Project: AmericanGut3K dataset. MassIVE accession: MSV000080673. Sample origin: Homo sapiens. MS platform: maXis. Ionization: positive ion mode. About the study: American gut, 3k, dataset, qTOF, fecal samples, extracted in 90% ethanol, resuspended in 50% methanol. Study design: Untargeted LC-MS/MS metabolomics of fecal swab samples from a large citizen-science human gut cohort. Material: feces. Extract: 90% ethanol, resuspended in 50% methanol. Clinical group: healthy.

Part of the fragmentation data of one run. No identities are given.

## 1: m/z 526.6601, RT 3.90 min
80.0543 15
87.0416 13
89.0584 88
102.0666 29
124.0796 26
133.0846 100
146.0976 20
155.0971 31
166.0918 33
168.1052 16
177.1115 72
178.1085 12
188.1050 38
199.1248 11
215.1281 51
221.1376 48
243.1522 14
283.1738 16
298.1774 12
309.1180 11
382.1723 12
524.3109 12

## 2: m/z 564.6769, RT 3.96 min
89.0579 67
90.0617 11
102.0675 20
107.0697 9
118.0893 11
124.0798 32
131.0709 12
133.0844 100
146.0886 9
155.0980 49
166.0963 9
175.0710 11
177.1104 66
199.1252 21
221.1383 50
232.1292 10
243.1469 20
245.1356 10
298.1660 10
317.6999 9
441.2713 9
490.1439 9

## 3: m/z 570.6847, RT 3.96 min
80.0542 17
87.0414 16
89.0576 57
102.0675 17
124.0808 19
133.0847 100
144.0739 12
155.0937 10
166.0879 20
175.0977 13
177.1109 40
188.1046 19
210.1137 8
215.1259 12
221.1363 37
243.1498 9
268.1191 9
269.1232 10
342.0676 8
397.2348 10
489.3168 10
568.2859 12

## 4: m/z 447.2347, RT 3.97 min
89.0595 5
128.0679 11
133.0830 2
135.1149 2
156.0984 2
161.1309 2
175.0857 2
177.1130 4
182.1123 2
199.1465 3
221.1360 3
255.2081 2
271.1986 2
273.2159 2
327.1534 9
328.1624 2
428.3133 23
429.3233 7
430.3315 99
431.3362 29
432.3412 4
447.2375 100

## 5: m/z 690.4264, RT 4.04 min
89.0585 15
133.0863 17
177.1109 9
197.1107 4
215.1267 72
216.1311 16
217.1300 5
221.1391 4
223.1445 4
241.1465 6
259.1529 16
260.1544 5
303.1786 5
347.2028 7
452.2643 4
498.9822 5
655.3871 6
656.3939 7
673.3881 9
674.4120 7
688.4248 6
690.4306 100

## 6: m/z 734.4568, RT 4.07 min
89.0550 8
133.0848 10
133.1014 5
166.0848 4
197.1151 7
215.1283 96
216.1348 6
241.1430 4
259.1534 23
303.1830 15
304.1711 5
414.2699 4
429.3300 4
436.2726 7
447.2356 5
635.4142 5
699.4166 6
700.1270 5
717.4268 13
718.4285 4
732.4286 5
734.4555 100

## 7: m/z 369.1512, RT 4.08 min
75.0290 7
98.9817 7
109.0981 7
146.0961 8
155.0851 7
161.1337 9
169.0439 7
188.1603 10
190.1304 8
224.1675 10
249.1028 6
253.9848 6
265.0642 10
295.0805 7
297.2289 7
306.1420 6
334.1775 7
340.9788 6
362.7078 8
367.1400 10
367.2113 14
369.1530 100

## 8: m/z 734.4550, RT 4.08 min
133.0816 9
215.1274 100
216.1275 15
217.1361 12
241.1481 11
259.1516 15
303.1769 21
313.1980 11
334.8862 10
347.2068 9
392.2187 8
523.2201 9
554.2693 10
581.2067 9
586.2326 9
595.2773 10
607.3208 8
617.3943 9
618.3736 8
620.2989 10
731.4159 16
734.4551 75

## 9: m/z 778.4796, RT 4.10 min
83.0456 5
87.0423 11
89.0561 8
90.0612 8
95.0811 6
133.0873 12
175.0923 10
197.1162 8
204.0868 7
215.1249 84
259.1561 22
303.1784 12
329.1367 6
351.2188 9
428.3093 8
444.1387 6
562.8922 7
593.3346 6
761.4720 12
762.4554 7
775.3411 7
778.4881 100

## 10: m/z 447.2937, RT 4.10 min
121.0656 4
123.1130 3
124.0541 3
128.0658 9
137.0872 3
140.1058 4
147.1177 3
149.1293 3
156.0786 3
161.1334 6
166.0794 3
207.0894 3
271.1774 3
271.2074 9
272.2118 4
428.3162 69
429.0048 3
429.3181 18
430.3352 16
431.3380 3
445.2335 6
447.2930 100

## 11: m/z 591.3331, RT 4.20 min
80.0560 8
87.0412 5
89.0574 11
102.0633 4
133.0890 10
177.1096 7
199.1307 6
221.1405 6
243.1415 8
299.1331 7
335.2052 5
391.1942 5
445.2796 5
464.2196 7
466.2254 6
466.2446 8
467.2331 5
480.7832 5
524.2888 4
588.3008 5
589.2879 6
591.3350 100

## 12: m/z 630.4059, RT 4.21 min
79.0509 11
89.0579 26
100.0287 12
133.0823 21
134.0902 14
146.1018 11
153.0889 15
155.0978 10
177.1094 37
199.1313 100
200.1409 13
221.1414 15
310.1406 11
324.1770 10
371.0621 11
389.1031 11
455.1580 10
496.2710 10
595.3696 23
624.3588 10
627.2698 10
630.4135 54

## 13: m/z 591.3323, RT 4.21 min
92.0599 4
113.0284 4
133.0800 6
135.1164 4
143.1046 4
152.0592 4
166.0858 4
181.0657 4
183.1357 4
199.1318 20
200.1241 5
299.1343 13
333.1815 4
381.9875 4
418.1125 4
420.2202 4
464.2241 7
466.2368 17
467.2373 10
510.1607 6
589.2938 7
591.3350 100

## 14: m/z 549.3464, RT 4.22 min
89.0544 10
133.0616 6
157.0848 7
199.1299 45
203.1059 7
227.1502 9
229.1449 6
241.1699 15
249.1315 6
285.1540 9
299.1782 27
300.1817 64
301.1827 22
346.0874 7
409.2219 7
426.2731 15
459.1762 7
469.2337 10
496.8360 7
547.3072 21
547.3568 9
549.3405 100

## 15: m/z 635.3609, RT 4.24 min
89.0585 4
133.0845 10
145.8667 4
157.0819 4
175.0336 4
177.1059 8
199.1300 7
210.1196 4
211.1348 4
221.1388 6
265.1429 4
287.1174 5
317.1179 4
325.1715 5
332.2209 4
366.8784 4
401.0938 4
453.2260 4
566.3008 4
633.3525 4
633.4059 5
635.3625 100

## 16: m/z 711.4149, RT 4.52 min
81.0668 6
89.0574 7
133.0853 7
143.1061 6
149.1327 6
161.1243 5
181.0934 7
207.0502 5
295.1709 14
310.1931 7
317.8553 7
317.9643 5
361.2762 5
367.1691 6
368.7129 6
445.1083 6
465.2391 6
589.2482 6
651.2745 5
709.2387 5
709.4109 8
711.4178 100

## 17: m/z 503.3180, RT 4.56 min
89.0582 17
95.0517 13
111.0754 10
121.0624 9
129.0916 10
135.1130 12
178.0433 10
183.1318 10
197.1309 9
201.1232 19
202.1114 10
262.2594 11
323.1655 9
325.1868 13
357.9828 10
368.2128 10
371.2466 10
387.2315 9
500.1781 14
500.2550 13
501.2156 15
503.3227 100

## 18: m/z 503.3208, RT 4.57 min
117.0692 11
118.0806 8
119.0812 8
129.1063 12
157.0979 9
166.0905 10
168.1002 8
173.1283 9
175.1488 8
185.1325 17
199.1318 8
201.1221 11
219.1858 11
223.1261 8
229.1476 10
263.1542 10
371.2742 10
455.3258 8
475.7564 9
486.2362 8
501.2735 14
503.3210 100

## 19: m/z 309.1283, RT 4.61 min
122.9351 37
125.0913 43
126.0351 38
129.9316 26
135.0670 31
149.0117 44
161.9099 31
181.0950 35
189.0593 37
222.1277 49
226.0189 31
229.1873 38
248.0009 31
249.1151 100
249.1462 90
250.1076 44
252.9088 28
258.0129 31
307.1662 69

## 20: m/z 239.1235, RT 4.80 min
83.0144 10
93.0700 6
95.0825 11
121.1005 7
148.1227 7
173.8173 8
178.1295 10
183.2074 12
215.8963 8
221.1468 5
239.1261 100

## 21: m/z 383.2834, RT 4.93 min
127.1153 1
145.1016 1
147.1149 1
171.1367 100
172.1399 9
173.1427 2
205.1627 1
263.1697 1
365.2540 13
366.2527 3
381.1933 5
383.2890 1

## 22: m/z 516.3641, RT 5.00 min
89.0582 5
133.0850 5
171.1368 100
172.1404 11
173.1432 1
177.1118 3
303.2146 2
375.1994 1
497.3318 19
498.3369 5
514.3587 24
516.3619 1

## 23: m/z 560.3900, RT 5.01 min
89.0592 5
133.0850 6
171.1368 100
172.1405 10
177.1110 3
265.1634 1
303.2151 1
419.2235 1
541.3581 17
542.3624 4
543.3618 1
558.3848 37
560.3901 2

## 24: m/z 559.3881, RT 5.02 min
89.0586 4
133.0845 5
171.1369 100
172.1406 11
177.1112 3
215.1616 1
303.2141 2
541.3585 22
542.3605 7
543.3651 2
559.3877 17

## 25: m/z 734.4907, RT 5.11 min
87.0406 1
89.0601 7
90.0639 1
117.0897 2
127.1129 1
133.0846 10
134.0905 1
171.1370 100
172.1397 11
173.1385 1
177.1112 3
215.1607 3
221.1366 3
303.2202 1
343.1307 4
355.2642 1
595.3259 1
717.4623 5
718.4716 2
734.4915 58

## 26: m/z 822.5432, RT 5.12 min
89.0586 11
133.0834 10
171.0957 2
171.1362 100
172.1404 8
177.1057 5
181.0987 2
215.1677 3
239.1571 2
339.2590 2
347.6966 2
433.3468 2
547.0811 2
621.1879 2
703.3932 2
704.4199 5
779.3986 2
788.1053 2
805.5018 3
806.5416 2
819.4409 2
822.5459 64

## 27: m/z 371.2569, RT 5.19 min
133.0974 9
145.1003 18
147.1159 41
148.1183 8
157.0992 9
159.1157 6
161.1312 8
169.0997 6
171.1140 6
175.1106 6
197.1318 14
199.1463 12
211.1472 14
213.1628 12
225.1620 10
307.2424 11
325.2525 78
326.2567 23
335.2343 11
353.2482 22
355.2612 7
371.2586 100

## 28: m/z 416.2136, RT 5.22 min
87.0430 2
91.0551 2
107.0842 3
119.0843 100
120.0882 14
129.0529 2
133.0625 2
135.0788 18
136.0832 4
147.0648 2
149.1291 2
161.1343 2
187.1467 1
221.1547 1
281.1408 4
281.1718 2
282.1371 2
391.1538 1
401.2169 1
409.1474 1
414.3344 2
416.2160 3

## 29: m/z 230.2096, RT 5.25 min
171.1297 4
174.0495 6
184.1993 4
202.1893 5
202.2159 35
203.2158 13
212.2015 36
213.2032 8
230.2119 100

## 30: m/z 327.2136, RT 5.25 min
83.0486 6
95.0887 7
98.9848 4
107.0849 20
111.0743 5
121.0987 25
122.0972 4
133.0987 10
147.1173 5
148.1220 5
149.1304 100
155.1386 4
161.1273 6
163.1476 5
167.1416 5
189.1616 33
190.1611 6
193.0517 5
213.9846 4
266.1850 4
325.1600 23
325.1998 10

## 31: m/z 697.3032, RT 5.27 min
97.0625 6
124.0836 6
131.0815 7
133.1018 5
171.1182 5
177.1078 7
255.1718 19
256.1773 10
299.1568 5
371.2506 6
389.2585 7
457.2269 8
485.1235 6
517.2471 10
577.2558 17
579.2725 7
580.9080 6
637.2834 39
638.2866 17
693.4545 6
695.4054 7
697.3066 100

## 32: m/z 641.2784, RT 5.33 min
119.0816 4
129.0669 6
143.0810 5
157.0989 4
199.1486 14
200.1488 5
257.1928 3
259.1714 7
331.1883 5
345.2098 4
459.2335 4
461.2159 7
519.2564 6
521.2329 7
522.2419 4
579.2812 13
580.2849 6
581.2596 19
582.2672 5
639.2969 48
639.4529 3
641.2783 100

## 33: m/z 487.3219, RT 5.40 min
81.0676 13
109.0976 11
131.0857 27
147.1136 12
173.1336 12
181.1239 11
185.1291 19
187.1458 28
201.1601 16
215.1768 13
227.1801 11
247.1692 49
293.2080 15
305.2147 15
413.2572 30
419.1804 17
421.1346 13
426.1313 14
441.3380 12
442.1956 12
485.3099 23
487.3242 100

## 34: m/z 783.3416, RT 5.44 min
83.0565 7
129.0634 6
143.0825 7
207.1218 7
269.2067 7
281.1865 16
307.1772 8
313.1780 8
342.2109 7
474.2565 6
543.2618 9
603.2663 7
604.2888 6
639.3738 6
663.3078 13
717.3172 8
723.3221 32
724.3406 6
735.3580 7
741.3477 6
779.3827 7
783.3490 100

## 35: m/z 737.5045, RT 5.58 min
131.0727 5
133.0840 4
145.0973 3
159.0772 3
175.1351 3
199.1169 3
237.1624 3
297.1873 8
315.1936 3
422.2662 3
441.2372 4
495.2397 3
657.3030 3
657.3366 4
675.3606 3
679.2928 11
690.7529 3
734.4729 3
734.5417 3
735.3128 6
735.3669 3
737.5046 100

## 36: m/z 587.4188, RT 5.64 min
89.0585 4
133.0845 6
177.1097 2
199.1683 100
200.1719 15
243.1960 1
419.2247 1
569.3899 13
570.3947 4
584.2718 3
587.4204 12

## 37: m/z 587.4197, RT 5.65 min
89.0586 4
133.0847 6
177.1110 3
199.1682 100
200.1713 13
201.1744 2
243.1936 1
569.3911 20
570.3929 5
571.3978 2
584.2748 2
587.4193 17

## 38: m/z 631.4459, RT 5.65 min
89.0589 6
133.0847 7
177.1106 2
199.1684 100
200.1715 12
201.1735 1
613.4154 11
614.4175 4
631.4460 16

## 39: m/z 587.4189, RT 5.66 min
89.0583 5
133.0843 6
177.1099 2
199.1681 100
200.1718 14
201.1735 1
569.3903 13
570.3931 4
571.3960 1
584.2709 1
587.4196 11

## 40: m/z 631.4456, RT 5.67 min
89.0587 6
133.0849 6
177.1107 3
199.1681 100
200.1723 13
201.1742 2
221.1366 1
243.1952 1
331.2491 2
613.4158 16
614.4191 7
615.4220 2
631.4453 24

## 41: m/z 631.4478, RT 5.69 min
89.0593 6
133.0841 7
177.1111 3
199.1687 100
200.1716 15
201.1754 1
463.2482 1
613.4172 10
614.4204 4
615.4231 1
631.4468 15

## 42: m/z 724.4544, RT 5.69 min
199.1663 5
200.1682 2
201.1761 2
551.3010 4
721.5035 3
724.4536 100

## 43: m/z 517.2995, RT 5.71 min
81.0676 2
104.1053 15
105.1103 3
121.0983 2
124.0374 2
125.0002 2
184.0718 41
199.1292 2
199.1689 5
200.1701 2
201.1681 3
246.1140 2
275.1979 3
277.2136 3
395.2373 2
397.2260 2
449.1669 2
457.2916 2
459.2881 6
472.1543 2
502.3322 3
517.2988 100

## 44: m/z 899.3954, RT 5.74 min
89.0598 7
133.0831 6
155.0829 8
171.1174 9
175.1476 8
199.1500 7
277.1971 6
335.2339 6
337.2193 12
659.2995 6
659.3306 7
719.3088 9
720.3270 6
779.3353 9
820.5981 6
825.5483 6
837.3776 10
839.3635 31
840.3842 6
895.4022 7
897.4155 32
899.3942 100

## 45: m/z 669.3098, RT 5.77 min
133.0829 5
171.1176 4
199.1609 4
227.1759 22
228.1805 7
253.1934 5
309.1870 5
345.2072 8
359.2224 6
427.2551 6
487.2646 8
489.2426 5
547.2847 6
548.2854 4
549.2711 10
550.2684 7
607.3129 16
608.3203 7
609.2889 29
610.2966 14
667.3312 74
669.3104 100

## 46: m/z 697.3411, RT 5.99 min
133.0859 9
159.1145 10
171.1098 7
199.1479 6
221.1367 8
337.2053 6
407.2078 9
455.2813 9
457.2565 15
517.2859 8
575.3151 8
576.3158 6
577.3059 10
578.3027 11
635.3376 18
637.3221 30
638.3154 11
693.4401 22
694.3329 6
694.4373 6
695.3621 77
697.3438 100

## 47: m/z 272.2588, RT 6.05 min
77.0762 9
81.9760 5
85.0640 8
85.0994 6
86.0575 5
113.0934 13
153.1258 11
163.1462 6
179.9836 6
212.1951 8
212.2337 30
229.1782 7
230.2486 93
231.2501 15
232.1114 9
254.2452 15
261.9559 6
272.2589 100

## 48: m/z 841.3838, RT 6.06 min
133.0841 4
137.0952 4
143.0853 4
279.2100 15
280.2119 5
339.2339 10
340.2350 4
399.2518 4
459.2477 3
502.2836 4
539.3044 4
601.3029 4
661.3271 8
719.3635 3
721.3351 8
722.3344 5
779.3912 5
781.3633 24
782.3720 10
839.4062 38
839.5148 3
841.3874 100

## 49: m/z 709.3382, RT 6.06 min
118.0831 6
121.0569 4
128.0592 5
147.1171 5
171.1178 4
187.1488 8
197.1267 4
223.1528 4
297.2471 7
373.1847 4
469.2603 8
471.2629 6
529.2819 11
530.2710 6
589.2902 11
590.3054 6
591.3269 4
649.3242 19
650.3161 9
706.4272 8
707.4193 25
709.3424 100

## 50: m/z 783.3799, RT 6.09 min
89.0568 7
145.0985 11
421.2715 11
423.2522 8
481.2874 10
483.2733 6
541.3125 14
601.3427 7
663.3270 10
664.3314 6
721.3687 25
722.3815 10
723.3494 8
724.3577 6
724.3965 8
779.3824 11
779.4165 13
779.5073 7
780.3913 9
781.4006 72
781.4818 10
783.3818 100

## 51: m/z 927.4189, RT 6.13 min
171.1144 10
172.1229 5
305.2248 10
306.2289 5
565.3168 6
627.3240 5
685.3648 5
687.3382 8
745.3922 6
747.3566 7
805.3959 5
807.3922 7
865.4175 8
866.4189 8
867.4004 15
868.4005 12
869.4059 5
923.4540 5
923.5771 6
925.4410 56
925.5553 8
927.4232 100

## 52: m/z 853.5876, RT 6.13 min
133.0857 4
134.0874 2
151.1068 2
167.0890 2
169.0969 2
176.1506 2
187.1514 2
209.1326 2
307.2564 2
433.2269 2
451.2224 4
452.7562 2
730.4318 2
793.3765 5
849.5641 2
849.6178 2
849.9996 2
850.4826 2
850.5683 3
851.5087 2
851.5824 2
853.5887 100

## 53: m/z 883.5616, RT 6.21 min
89.0578 2
131.0673 1
133.0851 3
177.1096 1
227.1999 9
228.2034 5
229.2065 1
291.2322 1
683.3821 1
879.6116 8
880.0532 2
880.6142 4
881.4221 2
881.5321 9
882.0325 10
883.5614 100

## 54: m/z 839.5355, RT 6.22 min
87.0450 1
89.0592 2
133.0851 4
177.1114 2
221.1357 1
227.1993 8
228.2034 5
229.2050 1
247.2064 1
265.1645 1
291.2330 1
292.2353 1
639.3563 1
835.5286 3
835.5820 4
836.0276 3
836.5372 1
836.5874 2
837.5032 12
838.0066 11
839.5353 100

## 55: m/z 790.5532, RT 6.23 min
87.0432 2
89.0585 13
131.0682 1
133.0845 14
175.0966 1
177.1107 7
221.1374 3
227.1996 100
228.2033 14
243.1508 2
247.2053 2
265.1654 3
271.2278 2
291.2311 3
335.2562 1
595.3292 1
773.5284 7
774.5356 3
780.0099 1
788.5222 9
789.0254 7
790.5540 83

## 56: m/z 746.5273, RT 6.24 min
87.0426 2
89.0585 9
131.0685 1
133.0845 12
165.0885 1
177.1110 7
221.1363 3
227.1999 100
228.2032 15
229.2069 2
243.1504 2
247.2038 2
265.1646 2
271.2256 1
291.2308 2
551.3026 2
685.4739 1
729.5009 9
730.5026 4
744.4959 3
744.9983 3
746.5270 88

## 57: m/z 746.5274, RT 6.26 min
87.0424 1
89.0587 8
131.0691 1
133.0848 10
177.1115 4
221.1377 3
227.1999 100
228.2025 15
229.2076 1
243.1523 1
247.2046 1
265.1646 1
271.2252 2
291.2326 2
551.3020 2
685.4758 2
686.4818 1
729.5000 8
730.5049 4
744.4940 2
744.9986 2
746.5271 79

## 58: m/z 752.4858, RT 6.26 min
89.0582 3
133.0850 3
177.1109 2
221.1364 1
227.1985 3
228.2014 2
551.3054 3
749.4512 5
749.9544 4
750.4559 2
752.4868 100

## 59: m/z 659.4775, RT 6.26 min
89.0587 7
133.0843 8
177.1105 3
221.1372 1
227.1997 100
228.2028 15
229.2068 2
271.2258 1
463.2509 2
641.4475 9
642.4521 3
659.4776 14

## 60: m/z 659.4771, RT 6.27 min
89.0586 7
133.0845 7
177.1114 3
221.1358 2
227.1997 100
228.2034 14
229.2056 1
463.2520 2
641.4469 9
642.4500 3
659.4774 15

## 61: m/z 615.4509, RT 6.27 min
89.0587 7
133.0849 7
177.1107 3
221.1369 1
227.1997 100
228.2030 16
229.2070 2
419.2271 1
597.4213 10
598.4244 3
615.4517 12

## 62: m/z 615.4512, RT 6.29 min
89.0589 5
133.0847 6
177.1113 4
221.1372 2
227.1996 100
228.2029 16
229.2056 1
265.1642 1
291.2295 1
359.2796 1
419.2260 1
553.3930 1
597.4207 17
598.4243 6
599.4274 1
615.4505 19

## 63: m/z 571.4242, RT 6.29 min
89.0591 4
133.0847 4
177.1116 3
227.1997 100
228.2027 16
229.2050 1
375.1980 1
553.3945 15
554.3979 5
555.4026 1
571.4250 11
